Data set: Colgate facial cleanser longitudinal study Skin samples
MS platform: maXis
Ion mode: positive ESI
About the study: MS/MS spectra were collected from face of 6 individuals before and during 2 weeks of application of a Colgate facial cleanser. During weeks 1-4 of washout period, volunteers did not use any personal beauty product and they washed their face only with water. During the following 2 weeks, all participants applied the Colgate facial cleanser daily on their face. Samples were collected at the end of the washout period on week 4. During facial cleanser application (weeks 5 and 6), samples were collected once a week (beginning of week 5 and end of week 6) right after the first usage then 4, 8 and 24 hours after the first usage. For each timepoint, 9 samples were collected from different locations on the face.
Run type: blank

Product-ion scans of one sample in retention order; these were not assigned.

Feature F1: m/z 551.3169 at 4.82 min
165.053(218)  261.108(229)  269.140(290)  292.163(209)  335.164(229)  337.105(215)  515.311(264)  548.368(441)  549.335(773)  551.313(999)

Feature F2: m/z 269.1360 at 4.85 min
99.045(32)  127.072(68)  149.138(41)  163.077(38)  167.108(34)  178.135(43)  191.145(54)  226.006(36)  267.162(76)  269.138(999)

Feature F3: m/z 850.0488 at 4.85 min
205.091(68)  352.242(69)  483.001(72)  543.966(75)  563.969(87)  583.977(75)  675.989(166)  807.998(999)  809.000(150)  850.048(268)

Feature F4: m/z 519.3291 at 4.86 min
186.181(106)  195.122(108)  266.129(121)  291.060(111)  312.195(122)  419.245(117)  473.252(108)  517.268(218)  517.314(802)  519.334(999)

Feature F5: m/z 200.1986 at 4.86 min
172.100(140)  200.199(999)

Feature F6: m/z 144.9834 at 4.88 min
121.968(999)  123.964(385)

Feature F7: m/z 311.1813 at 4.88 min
121.108(249)  141.092(180)  153.093(177)  191.146(186)  237.113(177)  275.198(999)  276.206(429)  293.178(186)  293.210(218)  311.182(552)

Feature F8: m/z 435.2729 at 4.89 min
143.104(137)  151.025(85)  225.113(114)  275.156(91)  359.244(91)  399.242(95)  403.256(89)  433.214(130)  433.256(536)  435.273(999)

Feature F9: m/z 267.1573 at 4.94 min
99.079(79)  119.083(78)  169.123(94)  171.113(79)  180.987(72)  209.151(79)  221.119(66)  233.239(79)  251.197(110)  267.156(999)

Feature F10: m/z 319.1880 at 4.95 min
123.114(139)  126.097(174)  220.135(218)  269.037(155)  284.171(142)  303.186(202)  317.080(180)  317.169(152)  317.204(142)  319.188(999)

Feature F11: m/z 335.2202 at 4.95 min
190.109(75)  207.124(68)  227.067(75)  253.173(150)  276.190(82)  291.080(89)  318.137(82)  333.203(165)  333.256(102)  335.217(999)

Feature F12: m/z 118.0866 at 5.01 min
83.469(44)  118.088(999)

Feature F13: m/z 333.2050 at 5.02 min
99.987(172)  123.041(159)  150.065(146)  159.075(148)  189.112(196)  191.110(230)  241.111(246)  303.122(154)  331.242(148)  333.207(999)

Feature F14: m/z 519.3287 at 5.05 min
95.087(117)  143.111(108)  247.151(112)  301.017(107)  341.206(103)  345.207(101)  503.338(102)  517.272(248)  517.324(391)  519.328(999)

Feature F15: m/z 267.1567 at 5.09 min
109.099(136)  119.084(188)  139.114(228)  163.109(147)  191.111(115)  195.142(162)  225.110(144)  248.206(208)  263.077(150)  267.156(999)

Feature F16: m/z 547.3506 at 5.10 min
167.111(245)  193.127(229)  251.187(206)  267.144(231)  359.240(231)  389.210(257)  418.303(231)  545.288(446)  545.345(680)  547.358(999)

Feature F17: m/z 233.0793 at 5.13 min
153.091(84)  233.078(999)

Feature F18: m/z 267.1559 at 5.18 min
101.056(254)  125.098(122)  147.119(140)  167.103(193)  207.181(122)  209.100(164)  209.121(159)  231.140(215)  247.237(127)  267.158(999)

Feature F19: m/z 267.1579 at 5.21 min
163.113(69)  183.070(116)  192.124(109)  205.159(64)  207.128(81)  232.215(78)  233.238(90)  250.181(103)  251.241(71)  267.156(999)

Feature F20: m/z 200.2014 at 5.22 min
85.064(132)  135.083(38)  142.080(76)  156.990(55)  177.152(91)  181.122(82)  181.154(68)  196.994(68)  200.199(999)

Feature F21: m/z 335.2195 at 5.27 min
99.078(8)  179.111(7)  274.074(7)  294.248(7)  295.198(6)  299.192(6)  315.222(7)  333.164(10)  333.200(8)  335.220(999)

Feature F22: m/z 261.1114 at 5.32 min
148.076(146)  201.117(149)  211.007(137)  219.213(194)  225.175(57)  257.724(54)  261.114(999)

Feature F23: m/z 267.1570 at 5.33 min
85.068(56)  158.096(130)  207.063(197)  207.171(152)  221.155(126)  231.141(238)  238.219(130)  249.155(364)  267.155(999)

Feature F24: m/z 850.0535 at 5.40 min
175.991(68)  248.919(62)  319.934(64)  447.236(61)  471.973(69)  676.983(111)  808.007(999)  808.989(82)  810.007(72)  850.049(318)

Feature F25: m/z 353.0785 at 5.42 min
101.060(157)  166.128(129)  183.104(173)  281.064(131)  294.226(154)  316.068(122)  335.197(131)  351.214(166)  351.237(159)  353.083(999)

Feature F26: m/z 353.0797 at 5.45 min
97.067(999)  107.087(856)  109.102(999)  185.079(693)  232.142(571)  243.207(500)  251.214(500)  330.137(489)  333.188(479)  351.212(795)

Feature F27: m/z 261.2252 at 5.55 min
99.115(381)  101.063(466)  147.115(508)  179.101(237)  187.151(423)  198.183(500)  203.172(618)  243.214(999)

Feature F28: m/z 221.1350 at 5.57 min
105.065(81)  119.092(119)  143.084(210)  203.172(77)  205.120(58)  217.029(65)  221.135(999)

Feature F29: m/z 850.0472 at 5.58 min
184.073(112)  319.931(74)  451.976(67)  477.332(70)  807.996(999)  808.983(137)  809.031(88)  847.483(68)  848.501(89)  850.047(589)

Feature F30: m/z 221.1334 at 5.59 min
101.063(91)  143.085(22)  153.095(128)  181.122(76)  191.089(80)  193.007(65)  205.126(80)  221.133(999)

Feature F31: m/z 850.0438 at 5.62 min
184.073(91)  319.165(58)  411.953(59)  675.966(78)  695.976(61)  808.005(999)  808.999(109)  810.021(79)  847.486(59)  850.050(358)

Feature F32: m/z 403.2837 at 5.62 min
93.071(85)  161.130(75)  173.094(68)  303.188(48)  356.208(59)  369.279(58)  385.282(64)  385.958(51)  401.277(88)  403.283(999)

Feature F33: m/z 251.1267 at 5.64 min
104.109(19)  117.091(63)  175.108(51)  215.169(52)  233.196(62)  234.222(34)  251.125(999)

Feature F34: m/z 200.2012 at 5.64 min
125.122(143)  141.058(158)  169.025(95)  173.058(90)  200.204(999)

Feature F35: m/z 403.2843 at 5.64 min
127.076(60)  163.069(45)  246.105(58)  261.221(54)  284.087(49)  295.190(52)  346.214(52)  385.257(52)  401.265(120)  403.283(999)

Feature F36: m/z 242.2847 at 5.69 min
97.099(46)  114.097(44)  165.092(96)  167.970(36)  200.202(138)  207.106(130)  207.143(76)  225.183(88)  242.287(999)

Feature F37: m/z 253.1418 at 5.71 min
93.071(663)  95.081(654)  107.082(598)  111.117(681)  123.119(775)  125.094(654)  135.115(775)  161.127(541)  217.086(672)  235.130(999)

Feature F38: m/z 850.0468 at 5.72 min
184.073(87)  271.934(72)  451.956(89)  563.969(102)  675.974(93)  676.985(89)  807.996(999)  809.001(186)  809.999(94)  850.040(525)

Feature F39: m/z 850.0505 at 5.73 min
177.127(92)  245.143(69)  317.932(88)  431.945(85)  563.957(76)  675.982(159)  807.998(999)  808.995(104)  847.514(75)  850.041(359)

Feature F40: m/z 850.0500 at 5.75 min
227.126(56)  228.913(71)  471.968(68)  543.996(68)  563.975(95)  655.983(75)  808.001(999)  809.020(229)  848.474(69)  850.045(234)

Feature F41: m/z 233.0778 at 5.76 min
231.091(130)  233.080(999)

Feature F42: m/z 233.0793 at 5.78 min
95.082(181)  158.065(137)  208.861(140)  233.078(999)

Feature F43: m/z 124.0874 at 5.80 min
124.041(185)  124.086(999)

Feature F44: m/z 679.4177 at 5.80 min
183.102(57)  223.179(87)  366.142(80)  366.202(60)  395.135(54)  454.240(92)  491.307(147)  623.371(52)  677.384(214)  679.422(999)

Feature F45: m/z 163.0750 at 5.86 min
105.034(299)  163.076(999)

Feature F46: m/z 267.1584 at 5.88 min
95.048(960)  95.085(789)  109.934(263)  125.139(999)  188.080(184)  249.154(960)  249.233(473)  250.135(500)  251.199(408)  255.092(237)

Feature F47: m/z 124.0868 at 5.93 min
123.963(128)  124.036(109)  124.087(999)

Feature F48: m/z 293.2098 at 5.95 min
145.103(449)  149.093(513)  189.110(449)  223.167(504)  225.119(907)  241.195(522)  251.126(577)  258.195(550)  275.203(999)  277.220(669)

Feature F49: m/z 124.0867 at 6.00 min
77.036(86)  124.086(999)

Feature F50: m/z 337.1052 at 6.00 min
111.045(95)  147.115(83)  189.159(64)  203.109(105)  213.154(75)  220.134(72)  275.201(148)  320.234(64)  335.218(177)  337.106(999)

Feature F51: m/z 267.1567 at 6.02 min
109.104(163)  127.077(173)  177.168(213)  208.179(102)  209.188(178)  211.114(166)  225.224(88)  267.156(999)

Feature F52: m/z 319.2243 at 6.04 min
98.104(155)  106.072(122)  109.105(109)  169.091(118)  201.116(158)  278.150(169)  301.212(200)  303.961(127)  317.201(115)  319.228(999)

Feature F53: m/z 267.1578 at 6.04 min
143.103(500)  155.110(500)  166.085(394)  167.141(352)  223.098(450)  235.173(394)  249.146(999)  249.227(506)  250.188(647)  251.115(401)

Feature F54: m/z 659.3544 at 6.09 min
317.211(109)  365.137(999)  366.138(182)

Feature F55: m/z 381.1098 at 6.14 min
108.087(721)  139.111(556)  259.210(683)  264.166(961)  267.203(632)  323.193(999)  328.230(620)  345.255(734)  347.306(696)  363.205(923)

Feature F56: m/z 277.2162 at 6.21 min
95.084(129)  121.098(121)  130.062(109)  138.052(137)  143.106(115)  151.115(125)  155.066(109)  175.119(153)  235.168(141)  277.219(999)

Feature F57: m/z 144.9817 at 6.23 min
96.416(43)  121.966(663)  131.964(229)  144.981(999)

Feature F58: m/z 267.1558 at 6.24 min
139.073(87)  167.105(85)  184.092(89)  231.206(111)  237.149(97)  249.147(84)  250.081(104)  250.214(85)  265.240(87)  267.158(999)

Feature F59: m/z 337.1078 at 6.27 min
109.103(62)  171.103(74)  185.151(66)  261.226(64)  277.212(156)  321.244(190)  335.121(117)  335.219(225)  335.249(61)  337.105(999)

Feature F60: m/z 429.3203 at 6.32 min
78.043(67)  107.050(61)  153.087(49)  155.105(45)  241.073(58)  263.089(58)  275.207(48)  324.329(93)  427.380(71)  429.317(999)

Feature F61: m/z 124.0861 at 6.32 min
97.102(198)  124.087(999)

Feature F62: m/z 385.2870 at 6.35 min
111.042(76)  181.122(49)  209.118(66)  227.052(50)  233.115(47)  263.082(49)  298.202(47)  328.229(54)  383.326(58)  385.289(999)

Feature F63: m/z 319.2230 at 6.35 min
151.096(400)  229.184(109)  317.208(999)

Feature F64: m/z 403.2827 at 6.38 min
121.101(208)  133.104(215)  149.092(242)  179.119(232)  307.177(225)  317.206(235)  325.262(249)  401.240(211)  401.266(355)  403.285(999)

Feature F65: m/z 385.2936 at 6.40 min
115.079(81)  127.076(77)  233.062(47)  258.234(50)  280.208(53)  360.217(43)  374.224(43)  383.243(103)  383.313(53)  385.290(999)

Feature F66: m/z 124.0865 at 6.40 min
123.097(569)  123.965(451)  124.036(555)  124.085(999)

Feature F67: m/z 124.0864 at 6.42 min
123.962(152)  124.086(999)  124.137(85)

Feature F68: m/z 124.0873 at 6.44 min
123.055(92)  123.081(121)  123.963(163)  124.033(63)  124.088(999)

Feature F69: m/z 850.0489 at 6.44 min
236.959(75)  257.156(64)  287.189(69)  543.974(103)  675.991(106)  808.003(999)  809.025(92)  847.446(96)  848.494(63)  850.044(359)

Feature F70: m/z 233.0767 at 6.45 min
135.115(999)

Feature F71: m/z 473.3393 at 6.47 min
109.105(99)  192.139(72)  211.166(69)  261.184(66)  277.191(71)  287.153(69)  347.200(116)  388.211(66)  412.288(93)  473.346(999)

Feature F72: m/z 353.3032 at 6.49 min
85.099(279)  193.154(251)  201.165(248)  209.114(245)  230.145(313)  277.259(279)  281.224(214)  300.239(234)  336.306(300)  353.300(999)

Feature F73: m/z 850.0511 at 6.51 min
236.966(83)  339.946(98)  412.950(99)  675.984(239)  695.973(84)  807.994(999)  808.998(175)  847.505(83)  848.458(122)  850.050(505)

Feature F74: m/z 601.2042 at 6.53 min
85.099(41)  123.041(36)  215.104(47)  233.080(147)  245.098(40)  261.115(42)  381.095(193)  461.240(38)  599.363(71)  601.205(999)

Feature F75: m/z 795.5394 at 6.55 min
159.114(37)  255.204(25)  321.129(25)  358.205(24)  397.137(23)  421.265(24)  548.383(27)  777.467(28)  793.426(31)  795.548(999)

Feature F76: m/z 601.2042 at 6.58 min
99.042(23)  233.078(93)  235.098(25)  239.091(23)  381.094(135)  383.105(22)  463.328(21)  479.172(42)  599.451(22)  601.207(999)

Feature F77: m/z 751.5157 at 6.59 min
263.197(21)  263.233(21)  322.216(20)  357.220(19)  371.253(20)  385.124(19)  695.448(20)  713.060(20)  749.425(99)  751.521(999)

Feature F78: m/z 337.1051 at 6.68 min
123.079(63)  135.114(80)  140.111(92)  175.112(70)  243.221(100)  273.259(80)  297.233(61)  321.248(86)  335.238(68)  337.108(999)

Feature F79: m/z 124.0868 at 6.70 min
123.958(108)  124.088(999)

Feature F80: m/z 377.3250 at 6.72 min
86.094(178)  107.080(151)  114.134(165)  177.115(187)  195.121(593)  196.128(162)  245.031(154)  247.132(181)  333.242(176)  377.322(999)

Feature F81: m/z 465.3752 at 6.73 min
85.104(172)  133.085(216)  137.100(162)  177.115(228)  209.122(189)  239.145(206)  271.256(156)  275.205(160)  463.301(376)  465.373(999)

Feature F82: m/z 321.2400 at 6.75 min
89.021(209)  126.141(102)  145.087(631)  187.133(112)  201.151(145)  202.151(110)  265.141(99)  303.212(677)  304.216(157)  321.239(999)

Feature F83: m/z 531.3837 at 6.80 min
109.104(55)  187.145(64)  189.114(61)  205.158(76)  236.146(66)  245.184(59)  424.259(62)  469.338(118)  529.350(77)  531.382(999)

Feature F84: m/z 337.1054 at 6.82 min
177.090(112)  177.130(148)  192.147(107)  235.168(152)  275.201(124)  293.210(589)  297.277(100)  321.275(100)  335.291(105)  337.103(999)

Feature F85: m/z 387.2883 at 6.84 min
91.056(57)  131.082(75)  193.161(57)  197.151(51)  271.233(55)  275.201(53)  329.223(58)  385.242(121)  385.382(57)  387.287(999)

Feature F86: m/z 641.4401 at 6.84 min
95.087(569)  137.132(668)  171.095(464)  435.324(414)  453.315(424)  454.338(405)  606.439(402)  623.425(999)  624.425(634)  641.436(826)

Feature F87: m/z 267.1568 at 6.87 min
105.072(255)  170.111(187)  179.117(255)  197.129(177)  237.223(122)  248.211(163)  249.151(136)  265.141(139)  265.255(197)  267.156(999)

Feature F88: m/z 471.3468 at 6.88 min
119.084(116)  125.065(102)  144.145(93)  155.103(96)  233.117(93)  379.296(104)  423.323(91)  453.329(129)  469.249(95)  471.340(999)

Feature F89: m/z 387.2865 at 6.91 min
161.095(129)  167.104(129)  194.051(153)  214.971(111)  235.248(142)  258.186(113)  281.099(135)  307.267(115)  369.271(104)  387.292(999)

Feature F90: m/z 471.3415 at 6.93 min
107.084(106)  175.100(120)  175.145(138)  213.130(121)  339.329(118)  374.249(111)  409.344(117)  454.343(101)  469.330(211)  471.346(999)

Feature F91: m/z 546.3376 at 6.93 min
248.262(220)  263.042(346)  319.109(480)  375.179(665)  431.232(451)  432.239(281)  487.297(999)  488.305(718)  543.347(238)  544.357(278)

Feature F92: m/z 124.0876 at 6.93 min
123.079(78)  123.964(162)  124.087(999)

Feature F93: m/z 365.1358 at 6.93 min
123.114(167)  151.095(118)  195.128(112)  271.256(134)  325.208(110)  329.242(157)  345.285(155)  347.276(145)  348.265(118)  365.140(999)

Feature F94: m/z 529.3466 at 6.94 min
159.120(285)  187.115(334)  221.193(258)  319.102(392)  327.145(252)  375.167(343)  469.328(282)  488.292(325)  526.419(273)  529.348(999)

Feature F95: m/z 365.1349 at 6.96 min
125.056(140)  173.137(93)  183.136(106)  189.130(76)  193.126(125)  195.125(135)  318.215(150)  332.190(76)  363.282(158)  365.136(999)

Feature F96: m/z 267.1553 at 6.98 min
165.088(247)  233.151(133)  233.187(127)  247.232(104)  267.153(999)

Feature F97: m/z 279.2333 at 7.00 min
85.099(144)  109.104(211)  123.119(277)  161.133(346)  163.114(163)  168.114(110)  179.185(160)  234.134(120)  261.219(207)  279.234(999)

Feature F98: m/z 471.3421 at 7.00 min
155.103(91)  177.164(76)  193.124(111)  201.167(83)  237.145(93)  453.314(87)  453.342(102)  469.293(120)  469.325(107)  471.340(999)

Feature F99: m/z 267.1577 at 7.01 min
113.051(154)  153.087(163)  167.102(152)  192.127(34)  227.059(82)  265.254(84)  267.156(999)

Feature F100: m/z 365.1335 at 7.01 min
109.101(197)  137.100(206)  217.186(103)  265.142(110)  324.218(95)  346.239(92)  349.163(154)  363.044(90)  363.249(213)  365.135(999)
